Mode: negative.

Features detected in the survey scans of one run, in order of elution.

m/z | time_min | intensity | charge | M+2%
404.065 | 5.46 | 5.8e4 | - | -
388.070 | 5.46 | 5.7e4 | - | -
305.033 | 5.46 | 5.7e4 | - | -
452.058 | 5.46 | 5.5e4 | - | -
290.057 | 5.46 | 5.4e4 | - | -
318.053 | 5.46 | 5.4e4 | - | -
334.059 | 5.46 | 5.1e4 | - | -
351.074 | 5.46 | 4.9e4 | - | -
418.081 | 5.46 | 4.6e4 | - | -
152.981 | 5.46 | 4.4e4 | - | -
127.999 | 5.46 | 4.4e4 | - | -
393.086 | 5.46 | 4.3e4 | - | -
118.005 | 5.46 | 4.1e4 | - | -
375.073 | 5.46 | 3.9e4 | - | -
466.089 | 5.46 | 3.8e4 | - | -
425.059 | 5.46 | 3.7e4 | - | -
112.988 | 5.48 | 5.0e5 | - | -
174.041 | 5.48 | 4.0e4 | - | -
433.080 | 5.51 | 7.3e4 | - | -
374.055 | 5.51 | 5.4e4 | - | -
376.070 | 5.53 | 9.0e4 | - | -
305.069 | 5.53 | 5.1e4 | - | -
191.011 | 5.53 | 9.3e4 | - | -
103.999 | 5.53 | 5.1e4 | - | -
171.067 | 5.53 | 4.1e4 | - | -
160.062 | 5.56 | 9.4e4 | - | -
378.037 | 5.56 | 9.2e4 | - | -
391.054 | 5.56 | 6.0e4 | - | -
190.950 | 5.56 | 4.9e4 | - | -
380.037 | 5.56 | 4.1e4 | - | -
104.007 | 5.56 | 3.9e4 | - | -
220.179 | 5.56 | 3.6e4 | - | -
188.029 | 5.56 | 3.6e4 | - | -
72.017 | 5.56 | 3.6e4 | - | -
163.032 | 5.58 | 4.4e4 | - | -
187.025 | 5.61 | 3.7e5 | - | -
129.015 | 5.61 | 9.9e4 | - | -
191.028 | 5.61 | 5.8e4 | - | -
112.999 | 5.61 | 4.4e4 | - | -
261.062 | 5.63 | 2.0e5 | - | -
171.041 | 5.63 | 6.9e4 | - | -
461.075 | 5.65 | 1.2e5 | - | -
112.004 | 5.66 | 6.0e4 | - | -
140.036 | 5.66 | 4.5e4 | - | -
96.009 | 5.66 | 4.5e4 | - | -
231.051 | 5.66 | 4.3e4 | - | -
228.000 | 5.66 | 3.9e4 | - | -
379.033 | 5.68 | 3.4e5 | - | -
291.053 | 5.68 | 2.0e5 | 1 | -
245.031 | 5.68 | 8.0e4 | - | -
128.981 | 5.68 | 7.4e4 | - | -
201.041 | 5.68 | 6.7e4 | - | -
374.027 | 5.68 | 6.0e4 | - | -
188.021 | 5.68 | 4.8e4 | - | -
238.979 | 5.68 | 4.8e4 | - | -
398.058 | 5.68 | 4.3e4 | - | -
322.068 | 5.68 | 4.1e4 | - | -
391.053 | 5.70 | 6.5e4 | - | -
199.013 | 5.71 | 8.2e4 | - | -
129.024 | 5.73 | 1.4e5 | - | -
179.057 | 5.73 | 1.1e5 | - | -
292.032 | 5.73 | 6.4e4 | - | -
157.051 | 5.73 | 6.1e4 | - | -
134.046 | 5.73 | 5.1e4 | - | -
483.100 | 5.73 | 5.0e4 | - | -
159.030 | 5.76 | 1.9e5 | - | -
191.011 | 5.76 | 1.7e5 | - | -
191.029 | 5.76 | 1.2e5 | - | -
273.026 | 5.76 | 7.9e4 | - | -
313.018 | 5.76 | 7.0e4 | - | -
157.015 | 5.76 | 5.5e4 | - | -
163.018 | 5.76 | 5.3e4 | - | -
397.063 | 5.76 | 5.1e4 | - | -
174.041 | 5.76 | 4.6e4 | - | -
412.046 | 5.76 | 4.3e4 | - | -
146.025 | 5.76 | 4.0e4 | - | -
460.078 | 5.78 | 3.9e4 | - | -
88.988 | 5.81 | 1.9e5 | - | -
128.980 | 5.81 | 1.0e5 | - | -
479.068 | 5.81 | 9.6e4 | - | -
162.041 | 5.81 | 9.5e4 | - | -
277.145 | 5.81 | 4.0e4 | - | -
141.019 | 5.83 | 2.6e5 | - | -
291.036 | 5.83 | 6.6e4 | - | -
351.057 | 5.83 | 4.3e4 | - | -
435.959 | 5.83 | 4.1e4 | - | -
406.033 | 5.83 | 3.9e4 | - | -
424.064 | 5.83 | 3.7e4 | - | -
390.049 | 5.85 | 5.1e5 | - | -
392.048 | 5.86 | 3.5e5 | - | -
112.012 | 5.86 | 3.0e5 | - | -
131.024 | 5.86 | 2.9e5 | - | -
129.014 | 5.86 | 2.4e5 | - | -
351.022 | 5.86 | 2.3e5 | - | -
317.016 | 5.86 | 2.2e5 | - | -
348.063 | 5.86 | 2.0e5 | - | -
129.024 | 5.86 | 1.8e5 | - | -
277.021 | 5.86 | 1.5e5 | - | -
190.950 | 5.86 | 1.2e5 | - | -
400.034 | 5.86 | 1.2e5 | - | -
